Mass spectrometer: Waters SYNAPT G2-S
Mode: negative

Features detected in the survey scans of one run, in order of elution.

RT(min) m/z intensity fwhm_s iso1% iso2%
9.67 431.184 1.4e3 52 - -
9.67 216.851 9.3e2 33 - -
9.67 798.698 4.5e2 79 - -
9.67 244.973 3.8e2 76 - -
9.67 184.914 3.7e2 77 - -
9.67 342.193 3.6e2 43 - -
9.67 800.692 2.4e2 76 - -
9.67 191.018 1.9e2 68 - -
9.73 342.867 1.4e3 52 - -
9.73 407.179 1.2e3 52 23 -
9.73 410.852 9.6e2 56 - -
9.73 285.240 5.8e2 49 - -
9.73 578.769 4.8e2 28 - -
9.73 510.871 4.6e2 25 - -
9.73 662.813 3.8e2 53 - -
9.73 128.958 2.6e2 43 - -
9.73 444.881 2.3e2 60 - -
9.73 788.668 2.2e2 25 - -
9.73 400.825 2.2e2 52 - -
9.81 222.839 8.7e2 48 - -
9.81 688.811 7.1e2 20 - -
9.81 240.926 6.0e2 152 - -
9.81 756.799 6.0e2 32 - -
9.81 562.796 5.4e2 52 - -
9.81 714.740 4.9e2 40 - -
9.81 510.782 4.9e2 53 - -
9.81 834.740 4.4e2 16 - -
9.81 474.826 4.4e2 61 - -
9.81 114.989 2.9e2 52 - -
9.81 752.703 2.3e2 25 - -
9.81 236.839 2.1e2 32 - -
9.81 606.856 2.0e2 79 - -
9.81 296.885 2.0e2 64 - -
9.81 602.770 1.9e2 64 - -
9.86 102.957 1.4e3 56 - -
9.86 206.896 1.4e3 73 - -
9.86 341.136 1.1e3 16 - -
9.86 102.932 5.3e2 56 - -
9.86 328.806 4.3e2 45 - -
9.86 239.832 4.0e2 60 - -
